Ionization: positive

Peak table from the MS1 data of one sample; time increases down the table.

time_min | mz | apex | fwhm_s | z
17.43 | 466.419 | 1.1e2 | 11 | -
17.43 | 746.582 | 9.8e1 | 24 | -
17.43 | 486.396 | 9.4e1 | 17 | -
17.43 | 790.612 | 7.6e1 | 17 | 1
17.43 | 910.699 | 7.0e1 | 3 | -
17.43 | 497.376 | 7.0e1 | 7 | -
17.44 | 700.600 | 1.7e2 | 9 | -
17.44 | 558.478 | 1.4e2 | 7 | -
17.44 | 611.528 | 1.3e2 | 5 | -
17.44 | 669.569 | 1.3e2 | 12 | -
17.44 | 525.503 | 1.2e2 | 5 | -
17.44 | 429.320 | 1.2e2 | 23 | -
17.44 | 724.628 | 1.1e2 | 4 | 1
17.44 | 415.311 | 9.5e1 | 4 | -
17.44 | 865.651 | 9.3e1 | 5 | -
17.44 | 427.311 | 5.2e1 | 12 | -
17.44 | 612.188 | 4.9e1 | 4 | -
17.45 | 860.679 | 1.7e2 | 5 | 1
17.45 | 438.386 | 1.3e2 | 13 | -
17.45 | 554.553 | 1.2e2 | 3 | -
17.45 | 730.635 | 1.0e2 | 4 | -
17.45 | 462.392 | 9.1e1 | 15 | -
17.45 | 690.677 | 9.0e1 | 7 | -
17.45 | 865.637 | 7.4e1 | 6 | -
17.45 | 381.326 | 7.0e1 | 15 | -
17.45 | 403.305 | 6.2e1 | 10 | -
17.45 | 875.705 | 6.2e1 | 3 | -
17.45 | 426.387 | 4.8e1 | 7 | -
17.45 | 633.566 | 1.7e2 | 8 | -
17.45 | 396.337 | 1.5e2 | 23 | -
17.45 | 657.560 | 1.4e2 | 14 | -
17.45 | 754.656 | 8.5e1 | 7 | -
17.45 | 313.237 | 5.8e1 | 6 | -
17.45 | 402.296 | 4.8e1 | 3 | -
17.46 | 504.436 | 1.4e2 | 14 | -
17.46 | 424.364 | 1.2e2 | 10 | -
17.46 | 738.634 | 7.8e1 | 5 | -
17.46 | 722.602 | 7.7e1 | 5 | -
17.46 | 837.598 | 5.9e1 | 5 | -
17.47 | 631.542 | 1.7e2 | 4 | -
17.47 | 647.571 | 1.6e2 | 12 | -
17.47 | 703.572 | 1.4e2 | 5 | -
17.47 | 379.308 | 1.0e2 | 22 | -
17.47 | 425.383 | 9.1e1 | 8 | -
17.47 | 727.617 | 8.3e1 | 4 | -
17.47 | 720.588 | 5.0e1 | 4 | -
17.47 | 1023.898 | 4.8e1 | 6 | -
17.47 | 1093.961 | 4.7e1 | 4 | -
17.48 | 703.581 | 1.5e2 | 9 | -
17.48 | 417.319 | 1.2e2 | 31 | 1
17.48 | 408.354 | 7.7e1 | 9 | -
17.48 | 786.648 | 7.6e1 | 3 | -
17.48 | 1031.904 | 5.6e1 | 5 | -
17.49 | 627.535 | 1.6e2 | 13 | -
17.49 | 670.586 | 1.6e2 | 34 | -
17.49 | 777.580 | 1.3e2 | 5 | -
17.49 | 755.644 | 6.6e1 | 12 | -
17.49 | 772.246 | 6.3e1 | 10 | 1
17.49 | 769.645 | 6.1e1 | 4 | -
17.49 | 1055.920 | 5.6e1 | 9 | -
17.49 | 1041.912 | 5.0e1 | 6 | -
17.50 | 742.613 | 1.0e2 | 4 | -
17.50 | 409.355 | 9.2e1 | 32 | -
17.50 | 380.326 | 8.6e1 | 11 | -
17.50 | 734.578 | 8.4e1 | 3 | -
17.50 | 793.589 | 8.3e1 | 3 | -
17.50 | 500.406 | 8.2e1 | 4 | -
17.50 | 750.531 | 8.0e1 | 7 | -
17.50 | 741.622 | 6.6e1 | 3 | -
17.50 | 338.347 | 6.5e1 | 3 | -
17.50 | 1073.931 | 4.7e1 | 4 | -
17.50 | 1036.895 | 4.1e1 | 4 | -
17.50 | 512.424 | 1.5e2 | 8 | -
17.50 | 511.492 | 1.3e2 | 24 | -
17.50 | 291.256 | 5.4e1 | 16 | -
17.50 | 788.627 | 5.2e1 | 4 | -
17.51 | 498.406 | 1.7e2 | 14 | -
17.51 | 584.501 | 1.6e2 | 7 | -
17.51 | 439.395 | 1.5e2 | 24 | -
17.51 | 697.593 | 1.3e2 | 16 | -
17.51 | 726.631 | 1.2e2 | 14 | -
17.51 | 742.633 | 1.1e2 | 7 | -
17.51 | 921.767 | 5.4e1 | 5 | -
17.51 | 406.333 | 4.6e1 | 7 | -
17.52 | 569.492 | 1.7e2 | 4 | -
17.52 | 673.577 | 1.3e2 | 5 | -
17.52 | 447.361 | 1.3e2 | 5 | -
17.52 | 662.648 | 1.2e2 | 6 | -
17.52 | 692.650 | 1.2e2 | 4 | -
17.52 | 700.228 | 1.1e2 | 7 | -
17.52 | 706.560 | 5.7e1 | 4 | -
17.53 | 631.552 | 1.7e2 | 5 | -
17.53 | 699.235 | 1.4e2 | 8 | -
17.53 | 391.296 | 9.9e1 | 13 | -
17.53 | 754.664 | 8.8e1 | 4 | -
17.53 | 737.619 | 8.5e1 | 5 | -
17.53 | 512.520 | 7.2e1 | 6 | -
17.54 | 659.561 | 1.7e2 | 9 | -
17.54 | 643.556 | 1.4e2 | 10 | -
17.54 | 357.266 | 1.3e2 | 5 | -
17.54 | 651.559 | 1.2e2 | 4 | -
17.54 | 511.496 | 1.1e2 | 4 | -
17.54 | 761.227 | 7.5e1 | 14 | -
17.54 | 422.366 | 6.6e1 | 2 | -
17.55 | 518.457 | 1.5e2 | 3 | -
17.55 | 510.478 | 1.5e2 | 4 | -
17.55 | 568.493 | 1.4e2 | 8 | -
17.55 | 655.564 | 1.4e2 | 4 | -
17.55 | 744.611 | 8.6e1 | 9 | -
17.55 | 1009.867 | 4.8e1 | 5 | -
17.55 | 701.234 | 4.8e1 | 4 | -
17.55 | 667.576 | 1.4e2 | 5 | -
17.55 | 471.368 | 1.1e2 | 10 | -
17.55 | 860.687 | 5.0e1 | 6 | -
17.56 | 629.531 | 1.6e2 | 5 | -
17.56 | 626.572 | 1.6e2 | 4 | -
17.56 | 674.640 | 1.3e2 | 3 | -
17.56 | 714.636 | 1.3e2 | 5 | -
17.56 | 471.377 | 1.1e2 | 6 | -
17.56 | 741.632 | 7.5e1 | 6 | -
17.56 | 716.567 | 6.6e1 | 5 | -
17.56 | 427.389 | 5.5e1 | 6 | -
17.57 | 712.614 | 1.4e2 | 6 | -
17.57 | 483.455 | 1.3e2 | 7 | -
17.57 | 676.659 | 1.1e2 | 4 | -
17.57 | 727.628 | 9.6e1 | 8 | -
17.57 | 663.480 | 9.2e1 | 8 | -
17.57 | 739.623 | 6.9e1 | 5 | -
17.57 | 436.382 | 6.8e1 | 8 | -
17.57 | 779.625 | 5.1e1 | 5 | -
17.58 | 627.542 | 1.6e2 | 3 | -
17.58 | 677.596 | 1.3e2 | 2 | -
17.58 | 1047.914 | 4.9e1 | 5 | -
17.58 | 758.621 | 4.7e1 | 4 | -
17.59 | 639.549 | 1.6e2 | 13 | -
17.59 | 687.592 | 1.5e2 | 8 | -
17.59 | 681.596 | 9.9e1 | 4 | -
17.59 | 609.610 | 8.1e1 | 4 | -
17.59 | 761.236 | 5.6e1 | 5 | -
17.59 | 786.662 | 4.7e1 | 3 | -
17.60 | 665.579 | 1.7e2 | 5 | -
17.60 | 558.475 | 1.7e2 | 7 | -
17.60 | 648.631 | 1.5e2 | 3 | -
17.60 | 466.411 | 1.1e2 | 6 | -
17.60 | 441.406 | 9.0e1 | 8 | -
17.60 | 498.496 | 7.9e1 | 11 | -
17.60 | 1039.915 | 6.0e1 | 4 | -
17.60 | 1001.878 | 4.8e1 | 5 | -
17.60 | 444.349 | 4.6e1 | 4 | -
17.61 | 478.426 | 1.4e2 | 31 | -
17.61 | 105.957 | 1.2e2 | 7 | -
17.61 | 102.092 | 1.0e2 | 54 | -
17.61 | 525.422 | 1.0e2 | 4 | -
17.61 | 399.318 | 7.7e1 | 5 | -
17.61 | 738.642 | 7.6e1 | 6 | -
17.61 | 145.990 | 6.4e1 | 4 | -
17.61 | 609.523 | 1.6e2 | 4 | -
17.61 | 443.339 | 1.5e2 | 22 | -
17.61 | 415.305 | 1.3e2 | 18 | -
17.61 | 512.505 | 9.9e1 | 3 | -
17.61 | 462.389 | 9.0e1 | 6 | -
17.61 | 511.390 | 8.3e1 | 5 | -
17.61 | 313.239 | 8.1e1 | 15 | -
17.61 | 577.408 | 8.0e1 | 3 | -
17.61 | 1085.945 | 5.0e1 | 6 | -
17.62 | 357.263 | 1.7e2 | 21 | -
17.62 | 551.516 | 1.5e2 | 4 | -
17.62 | 754.654 | 8.3e1 | 5 | -
17.62 | 751.534 | 5.8e1 | 4 | -
17.62 | 1057.930 | 5.2e1 | 7 | -
17.63 | 459.355 | 1.5e2 | 6 | -
17.63 | 623.548 | 1.4e2 | 2 | -
17.63 | 273.170 | 1.3e2 | 40 | -
17.63 | 429.319 | 1.3e2 | 9 | -
17.63 | 425.376 | 1.1e2 | 25 | -
17.63 | 715.608 | 9.8e1 | 8 | -
17.63 | 723.633 | 9.3e1 | 4 | -
17.63 | 533.366 | 8.6e1 | 11 | -
17.64 | 577.540 | 1.4e2 | 5 | -
17.64 | 540.454 | 1.3e2 | 5 | -
17.64 | 420.350 | 6.7e1 | 3 | -
17.64 | 1053.935 | 6.1e1 | 3 | -
17.64 | 760.588 | 5.9e1 | 2 | -
17.64 | 911.754 | 4.6e1 | 4 | -
17.65 | 705.563 | 1.4e2 | 7 | -
17.65 | 667.562 | 1.3e2 | 4 | -
17.65 | 567.562 | 1.1e2 | 6 | -
17.65 | 719.565 | 9.2e1 | 5 | -
17.65 | 689.543 | 8.6e1 | 3 | -
17.65 | 470.454 | 6.0e1 | 4 | -
17.65 | 403.303 | 5.8e1 | 3 | -
17.65 | 787.639 | 5.5e1 | 3 | -
17.66 | 612.538 | 1.7e2 | 12 | -
17.66 | 686.612 | 1.7e2 | 5 | -
17.66 | 696.598 | 1.2e2 | 4 | -
17.66 | 711.610 | 1.1e2 | 15 | -
17.66 | 526.535 | 9.3e1 | 7 | -
17.66 | 408.351 | 8.3e1 | 9 | -
17.66 | 702.694 | 7.5e1 | 8 | -
17.66 | 750.548 | 7.2e1 | 8 | -
